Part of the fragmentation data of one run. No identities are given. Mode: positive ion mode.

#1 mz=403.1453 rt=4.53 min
strong (>30%): 403.1393
medium (5-30%): 329.0669 327.0912 326.0787 315.0500 312.0614 259.0582 252.0439 175.0765
weak (<5%): 373.0925 357.0597 345.0984 330.0723 324.0633 315.0800 287.0564 284.0669 165.0544

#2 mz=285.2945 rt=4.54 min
strong (>30%): 240.2320
medium (5-30%): 241.2346
weak (<5%): 109.1003 106.0839

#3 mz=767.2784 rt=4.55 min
strong (>30%): 365.2769 365.1357 343.2945 240.2328
medium (5-30%): 425.1199 423.1014 367.2114 366.2801 366.1370 363.2766 362.7614 351.2071 344.2936 307.2744 262.2082 241.2370 126.0497 119.0833

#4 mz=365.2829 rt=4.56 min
strong (>30%): 307.2692 262.2117
medium (5-30%): 359.1992 321.2868 281.1047 263.2156 240.2314 209.1554 193.1204 179.0551 168.0688 158.1295 156.0786 151.1187 139.1174 126.0511 125.1696 104.0645

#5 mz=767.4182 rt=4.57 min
strong (>30%): 366.2818 365.2779 365.1345 240.2321
medium (5-30%): 765.4180 660.2119 480.5549 426.1257 425.1165 367.1557 366.1356 343.2943 321.1965 307.2721 230.0894 210.1567 206.1073 112.0530

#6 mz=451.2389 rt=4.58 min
strong (>30%): 449.2462 365.1601 193.0127
medium (5-30%): 365.2763 322.1393 284.0927 279.0886 264.1677 263.2056 261.1454 261.1052 261.0739 245.1351 179.0579 175.0069 165.1281 165.0189 148.0154

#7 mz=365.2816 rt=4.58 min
strong (>30%): 365.2801 346.2209 310.0789 307.1486 305.2526 302.0963 302.0445 263.1282 262.2093 262.0811 261.1871 211.0269 193.0136 113.0550 109.1038 107.0776 105.0689 103.0186

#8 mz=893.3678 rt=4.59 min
strong (>30%): 492.2342 491.2253
medium (5-30%): 891.4905 872.5350 700.7439 594.8510 493.2273 427.2350 425.2376 423.2412 421.2215 381.7088 327.1230 314.0441 288.2936 235.0497 196.1215 169.1040

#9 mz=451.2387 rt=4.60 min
strong (>30%): 365.1598 193.0130
medium (5-30%): 449.2495 347.1518 335.1972 285.2802 279.0835 271.1445 270.0489 261.0758 247.0532 245.0759 241.0928 221.1103 201.1285 198.9605 175.0014 103.0176

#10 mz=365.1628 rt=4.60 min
strong (>30%): 363.2138 350.2128 347.2336 342.1819 318.7227 312.1268 288.0742 282.0589 243.0945 225.2179 219.1370 214.1244 209.1238 201.1200 193.0136 181.1149 165.0258 153.1250

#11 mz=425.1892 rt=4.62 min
strong (>30%): 410.0982 407.1709 261.0742
medium (5-30%): 411.2451 411.1041 409.1772 396.0787 395.0754 373.2725 357.2553 282.8140 262.0767 219.0751 211.1268 176.0070 175.0019 129.0890 105.0908

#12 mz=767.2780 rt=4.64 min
strong (>30%): 425.1205 365.1352
medium (5-30%): 765.3999 713.3739 636.9777 623.6705 497.3130 477.5832 427.1322 426.1239 395.0782 366.2010 366.1388 275.1996 233.1334 177.0973 175.0791 119.0863

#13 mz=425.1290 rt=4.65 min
strong (>30%): 423.3180 410.1008 395.0716 365.0961 328.1549 262.0651
medium (5-30%): 423.2377 406.2118 366.0953 327.0609 325.6638 251.1293 238.0740 225.1493 222.0604 212.0321 206.1360 95.0876

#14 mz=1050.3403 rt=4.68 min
strong (>30%): 707.2100 366.1035 365.0987
medium (5-30%): 749.9396 710.1643 708.2134 673.1637 638.3177 569.8177 485.0152 463.1182 459.1722 399.1500 365.1584 350.0800 189.0940 175.1079 103.0509

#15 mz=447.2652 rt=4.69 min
strong (>30%): 430.2481 429.2487 301.2021 215.1279
medium (5-30%): 447.2635 431.2524 414.2583 413.2514 393.0851 343.1743 302.2051 245.1319 233.1351 227.1284 216.1310 197.1193 129.0552 111.0446

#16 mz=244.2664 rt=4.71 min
strong (>30%): 244.2625
medium (5-30%): 238.1967 237.1086 227.1974 226.2556 222.0782 217.1139 203.0731 202.0008 167.1474 162.0411 151.0430 144.0020 142.0807 135.0787

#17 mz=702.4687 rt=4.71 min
strong (>30%): 317.2860 316.2842
medium (5-30%): 612.8638 434.2274 365.1388 309.8620 298.2753 280.2625 278.2477 277.1654 250.2526 221.1376 208.0729 197.1921 177.1158 169.0963 121.0644 107.0826

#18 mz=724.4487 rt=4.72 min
strong (>30%): 410.1645 409.1603
medium (5-30%): 711.9671 705.4622 676.7693 667.2808 661.3060 655.4343 614.2624 456.1143 425.1484 410.2609 378.2480 335.2133 316.2733 248.2359 167.1037 133.0873

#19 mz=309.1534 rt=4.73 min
strong (>30%): 277.1216 267.0988 255.1000 249.1269 236.0780 235.0750 229.0888 216.1102 189.0678 185.0960 163.0763 162.0664 161.0605 149.0618 147.0408 137.0641 133.0665 107.0501

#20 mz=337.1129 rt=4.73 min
strong (>30%): 335.2211 335.1761 301.2019 285.1023 276.2360 273.8257 249.1419 223.1371 173.1314 153.0959 125.1340 109.0658

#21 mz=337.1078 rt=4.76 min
strong (>30%): 337.1050
medium (5-30%): 335.2196 335.1760 319.2765 319.2267 317.2335 283.1885 237.0595 185.1180 181.1523 149.1357 139.0423 137.0498 135.0508 121.0971 105.0382

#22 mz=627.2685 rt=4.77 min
strong (>30%): 627.2596
medium (5-30%): 625.3137 625.2538 617.8795 610.3463 597.1322 582.3679 502.0770 476.2240 463.0402 291.1023 254.2517 239.1550 233.1333 228.8095 181.0828 171.1417 159.0785

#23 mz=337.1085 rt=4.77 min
strong (>30%): 337.1050
medium (5-30%): 335.2141 335.1697 335.1220 296.1614 291.0345 258.1244 253.0232 251.9901 225.8419 221.1045 187.1035 176.1355 130.0770 128.0149 119.0862

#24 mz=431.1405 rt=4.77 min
strong (>30%): 404.1107 403.0990 401.0861 387.0732 371.0404 358.0642 357.0575 345.0599 339.0472 329.0611 327.0499 313.0338 299.0511 287.0571 271.0624 258.0510 257.0395 229.0833

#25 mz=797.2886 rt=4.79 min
strong (>30%): 455.1273 365.1347
medium (5-30%): 781.4114 710.7684 668.2002 570.3398 504.7266 456.1331 426.0766 425.0829 387.2483 367.2129 367.1212 366.1389 363.1760 275.1697 179.1084 159.1160

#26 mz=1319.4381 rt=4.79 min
strong (>30%): 887.2739 455.1315
medium (5-30%): 889.2767 888.2759 457.1379 456.1351 440.1082 425.0839
weak (<5%): 890.2812 441.1106 426.0889

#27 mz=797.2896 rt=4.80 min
strong (>30%): 456.1360 455.1293 425.0850 366.1364 365.1338
medium (5-30%): 694.0646 500.7809 489.0557 479.1174 368.1313 367.1198 366.0933 363.2193 352.2096 351.0911 326.1873 197.1249 127.0740

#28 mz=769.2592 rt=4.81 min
strong (>30%): 455.1327 337.1050 335.2183
medium (5-30%): 668.6776 668.1945 456.1348 440.1005 425.0824 341.2026 339.1076 338.2430 338.1044 336.2229 315.0452 305.0647 291.1664 235.0708 171.1342

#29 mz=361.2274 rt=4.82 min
strong (>30%): 215.1283 163.0755 129.0918 129.0544
medium (5-30%): 361.2263 345.2236 344.2141 343.2066 302.2032 301.2024 257.1394 197.1125 164.0799 147.0652 111.0447 105.0341 101.0605 97.0655

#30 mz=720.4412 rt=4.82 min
strong (>30%): 433.1490 403.0995 288.2901
medium (5-30%): 718.9086 718.3956 578.7267 455.1322 434.1494 433.9163 418.1198 404.1044 384.1947 342.1339 295.2142 289.2904 270.2820 225.0865 133.0665

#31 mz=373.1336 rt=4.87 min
strong (>30%): 373.1281
medium (5-30%): 371.2806 343.0786 338.2615 299.0535 296.0691 286.0395 279.0650 277.2115 275.1349 268.0692 257.0393 253.0831 229.0530 227.0629 167.1068 135.0439 95.0177

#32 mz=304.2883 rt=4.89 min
strong (>30%): 304.2855
medium (5-30%): 302.1894 284.0288 267.1780 264.1610 257.2689 256.2644 243.0909 228.1061 227.0594 217.0405 191.1059 145.1206 133.0986 123.0455 119.0145 113.0633

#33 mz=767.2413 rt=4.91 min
strong (>30%): 395.1098
medium (5-30%): 396.1128 366.0663 365.0632
weak (<5%): 413.1210 397.1174

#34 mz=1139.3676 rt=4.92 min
strong (>30%): 767.2293 395.1093 365.0623
medium (5-30%): 769.2305 768.2338 396.1124 381.0854 380.0868 366.0700
weak (<5%): 583.3130 410.7358 397.1093 382.0816 376.1665 327.1757 303.1164 149.0848 100.0875

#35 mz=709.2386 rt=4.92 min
strong (>30%): 395.1077 365.0580 337.1017
medium (5-30%): 700.7171 655.3574 626.8813 543.7774 426.2023 422.0750 396.1133 365.1365 359.8927 338.1083 307.1867 283.1544 268.0822 265.1670 221.1427

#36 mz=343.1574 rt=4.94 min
strong (>30%): 341.2692 330.0808 315.0525 312.0635 287.0540 283.0600 274.0264 269.0413 253.0523 213.0501 185.0591 170.0852 164.0773 163.0752 147.0406 137.0964 135.0786 105.0321

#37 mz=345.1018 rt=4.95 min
strong (>30%): 331.0739 330.0725 287.0540 253.0476 231.0668 163.0751 135.0440 105.0345
medium (5-30%): 300.0262 283.0580 269.0459 241.0495 213.0580 211.0371 174.9877 171.1034 164.0771 139.1113

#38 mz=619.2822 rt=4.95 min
strong (>30%): 617.3776 613.9464 503.2488 433.2290 389.2106 341.1878 335.2296 319.1520 303.1197 293.2123 232.1445 227.1339 216.1334 215.1320 195.1508 185.0584 128.0598 102.0703

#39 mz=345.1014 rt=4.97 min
strong (>30%): 345.0972
medium (5-30%): 330.0706 329.0552 309.2071 300.0262 287.0551 270.0506 244.0372 201.0719 180.0594 175.0964 164.0779 163.0751 157.0843 149.0604 130.0360 106.0369 105.0329

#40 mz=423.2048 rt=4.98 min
strong (>30%): 421.2676 421.2227 410.0992 382.2562 285.0851 249.1479 247.0997 241.0369 236.2641 225.1458 223.1338 222.1282 222.0544 171.1574 167.1034 160.9897 153.0909 149.1429

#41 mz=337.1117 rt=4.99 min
strong (>30%): 335.2193 333.2631 324.0543 321.2366 319.2158 312.9243 304.1312 277.2245 257.0678 244.0744 243.1435 213.0462 207.0529 201.1649 197.1527 186.0767 171.1056 97.9685

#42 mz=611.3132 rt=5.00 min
strong (>30%): 609.3044 579.3146 579.2727 543.3503 535.3854 511.6503 476.1971 430.1306 415.2241 402.2085 279.0923 245.1440 228.1299 213.1128 209.0545 143.1060 132.1186 125.0927

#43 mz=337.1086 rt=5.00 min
strong (>30%): 337.1039
medium (5-30%): 335.2177 301.2187 295.1490 275.1621 274.2367 269.1810 269.1442 251.1193 239.0944 227.0573 217.1194 180.0086 178.0905 161.9648 159.1609 133.0664

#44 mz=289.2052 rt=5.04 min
strong (>30%): 185.1164 129.0553 111.0441
medium (5-30%): 272.1931 271.1890 269.2663 221.1102 217.1866 217.0727 215.1281 203.1269 186.1211 147.0653 136.1273 130.0592 112.0468 101.0607
weak (<5%): 137.1056

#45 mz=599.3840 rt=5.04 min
strong (>30%): 311.1838
medium (5-30%): 583.3135 580.2819 579.2758 494.2046 493.2062 469.2812 413.2148 398.2327 397.2181 313.2119 312.1845 301.1974 261.0770 227.1292 215.1274 193.0148 129.0545

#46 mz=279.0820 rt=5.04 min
strong (>30%): 251.0463
medium (5-30%): 274.0032 252.0491 233.0420 152.0637 149.0944 135.0878
weak (<5%): 243.7672 220.9387 186.0443 183.0248 179.1083 168.8893 149.1308 147.1152 133.0963 121.0993 101.0580

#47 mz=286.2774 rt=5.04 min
strong (>30%): 268.2625
medium (5-30%): 284.0992 271.1909 269.2659 250.2549 241.2377 225.1431 215.1281 205.2005 185.1175 181.1228 169.1194 146.1018 129.0545 111.0431 103.0730 101.0597 95.0830

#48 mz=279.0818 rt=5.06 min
strong (>30%): 251.0459
medium (5-30%): 269.0540 257.0904 256.1158 252.0495 224.1032 215.0708 213.9236 199.0950 188.0891 175.0131 165.1330 163.0777 158.1019 152.0603 151.0942 132.0753 106.0697

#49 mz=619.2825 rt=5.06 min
strong (>30%): 617.3577 589.5141 583.3094 543.1934 515.2955 495.1953 443.1591 415.2408 413.1731 397.2287 335.2343 320.2256 307.1519 234.1603 205.0325 151.1113 129.0946 123.0776

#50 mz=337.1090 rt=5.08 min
strong (>30%): 337.1042
medium (5-30%): 335.2213 296.0458 295.0605 293.1852 288.9013 265.2511 234.9489 193.1258 187.0653 168.1074 151.0966 137.1289 120.0318

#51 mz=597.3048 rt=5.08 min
strong (>30%): 595.3480 579.2812 493.2133 301.1970 261.0777 215.1283 101.0576
medium (5-30%): 594.2712 543.3324 491.0144 477.1917 475.2046 409.1739 407.1344 319.2089 243.1189 209.1553 174.9993

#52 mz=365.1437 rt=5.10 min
strong (>30%): 363.2141 363.1805 347.2387 328.2143 318.1583 293.2097 287.8243 243.1106 243.0848 235.0830 199.1718 149.1284 129.0613 119.0883

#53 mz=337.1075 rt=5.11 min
strong (>30%): 337.1051
medium (5-30%): 335.2148 300.8809 293.1239 289.0985 275.2058 257.1222 243.1065 121.0336 99.0565
weak (<5%): 247.0887

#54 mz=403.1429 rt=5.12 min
strong (>30%): 403.1384
medium (5-30%): 388.1181 373.0937 357.0543 339.0464 329.0662 315.0546 313.0705 312.0611 301.0674 297.0357 287.0534 259.0610 239.0748
weak (<5%): 343.0378 241.0895 241.0511 231.0597

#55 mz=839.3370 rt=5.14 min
strong (>30%): 437.1934
medium (5-30%): 557.3101 509.3419 439.2122 438.1946 410.9373 332.6937 327.1613 308.1736 301.0982 268.2557 257.0871 249.1480 221.1309 209.1294 199.1118 135.0831 105.0667

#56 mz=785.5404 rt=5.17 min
strong (>30%): 372.3296 371.3266 268.2635
medium (5-30%): 373.3320 269.2659
weak (<5%): 437.1971 369.3082 270.2712

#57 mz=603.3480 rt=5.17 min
strong (>30%): 585.3280 567.3167 416.2371 415.2333 397.2209 227.1274
medium (5-30%): 587.3352 586.3333 568.3188 550.3136 549.3056 398.2188 379.2108 171.1010 153.0940 126.1014 125.0954 107.0862

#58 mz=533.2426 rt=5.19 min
strong (>30%): 533.2352
medium (5-30%): 337.1106
weak (<5%): 520.5214 509.2432 508.5032 434.1812 432.1621 399.0187 394.2317 391.0053 345.2078 329.2071 309.7567 287.2074 239.1947 225.0238 134.9907 132.0959

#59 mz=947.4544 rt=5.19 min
strong (>30%): 533.2343 437.1955
medium (5-30%): 535.2387 534.2397 438.1946
weak (<5%): 853.2327 547.3763 536.2452 521.5561 447.1584 446.1356 439.2013 416.2094 405.1517 379.2421 303.9303 303.1119 183.0275

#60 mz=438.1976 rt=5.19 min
strong (>30%): 438.1966 436.2920 435.2808 417.2725 121.0410
medium (5-30%): 335.0114 325.1685 295.1390 293.0762 284.1026 239.1579 234.9306 173.0696 138.9860 127.9923 109.1011 99.0479 93.0723

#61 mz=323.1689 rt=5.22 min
strong (>30%): 321.1103 295.1649 259.1683 243.1015 177.0909 176.0836 151.0745 133.0627 115.0541 107.0517
medium (5-30%): 302.0363 281.1142 267.1016 215.1063 206.0730 185.0949 162.0637 161.0583

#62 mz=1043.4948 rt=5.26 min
strong (>30%): 534.2417 533.2355
medium (5-30%): 880.4044 818.3120 733.3448 701.5966 535.2488 531.2770 530.3746 447.1606 429.0887 405.1516 251.1229 243.1128 225.0657 153.0680
weak (<5%): 905.2656 529.2672

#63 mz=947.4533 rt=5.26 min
strong (>30%): 533.2347
medium (5-30%): 558.9355 535.2411 534.2430 494.2493 447.1619 438.1967 437.1949 422.9129 417.2245 405.1502 365.1015 361.1046 306.0937 271.0921 219.1146 161.1337 119.0850

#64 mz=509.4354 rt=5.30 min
strong (>30%): 407.1692 266.2094 261.0759
medium (5-30%): 494.2446 493.2413 485.8072 408.1769 321.1003 268.2092 267.2119 267.1591 193.0098 175.0031 129.0920
weak (<5%): 494.2061 457.2780 347.1443 262.0786

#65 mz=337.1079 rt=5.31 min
strong (>30%): 337.1043
medium (5-30%): 335.2184
weak (<5%): 319.2197 317.2336 298.1284 277.1837 250.1251 212.0811 210.1313 198.1172 195.0981 189.0147 155.0000 151.0747 137.1033 132.0891 125.0139 107.0878

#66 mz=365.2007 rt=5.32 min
strong (>30%): 365.1974 363.2110
medium (5-30%): 363.2435 363.1627 331.2006 321.1621 308.9211 307.2112 302.6978 248.1230 243.0972 211.0893 209.1209 177.1263 167.0805 159.1185 157.0587 109.1032

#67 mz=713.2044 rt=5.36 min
strong (>30%): 417.0815 399.0733
medium (5-30%): 660.4161 487.3471 479.3831 401.0853 400.0780 317.1201 271.0494 249.0417 224.0675 217.0961 215.0334 199.1747 179.0014 160.9894 149.0576 105.0352

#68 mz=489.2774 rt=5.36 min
strong (>30%): 334.0967
medium (5-30%): 335.0994 215.0228 197.0123 179.0014 160.9896 149.0599 105.0340

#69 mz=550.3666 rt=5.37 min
strong (>30%): 516.3253 515.3205 429.2482 301.2009
medium (5-30%): 534.3384 533.3344 517.3296 431.2505 430.2489 343.1802 302.2015 215.1268 111.0462 105.0317 101.0588
weak (<5%): 539.8969 393.1351 112.0467

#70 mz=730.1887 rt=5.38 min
strong (>30%): 434.0767 416.0614
medium (5-30%): 711.3007 625.2276 523.7560 435.0811 419.2817 417.0735 415.1801 414.1639 337.0970 312.0312 257.0553 251.1448 235.1319 179.0023 149.0619 105.0329

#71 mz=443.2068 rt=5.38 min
strong (>30%): 286.1441
medium (5-30%): 443.2007 441.1154 328.2014 288.1399 287.1472 279.0816 273.0662 271.0820 243.1034 242.0970 200.0680 149.0615 144.0759 132.1012 129.0517 119.0883 99.0440

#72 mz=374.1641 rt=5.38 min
strong (>30%): 149.0597 105.0343
medium (5-30%): 268.2752 247.1718 229.1915 215.1350 150.0639 111.0828 106.0355 102.0502
weak (<5%): 351.0503 291.2141 235.2386 228.0462 165.1101 143.1062 135.1132 125.0933

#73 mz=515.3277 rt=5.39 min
strong (>30%): 515.3210
medium (5-30%): 513.3565 431.2622 430.2499 429.2449 367.2094 366.2158 358.1115 356.1078 355.6626 334.0976 284.2002 227.1289 215.1820 215.1254 215.0303 149.0589 107.0859

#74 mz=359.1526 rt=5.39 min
strong (>30%): 163.0772 149.0605 105.0334
medium (5-30%): 343.2423 323.1501 319.1881 295.2659 276.8313 255.0609 225.0574 177.9769 164.0788 163.1465 156.1856 150.0659 145.1232 119.0841 101.0606

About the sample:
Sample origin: Homo sapiens
MS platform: maXis
Material: skin swab
Data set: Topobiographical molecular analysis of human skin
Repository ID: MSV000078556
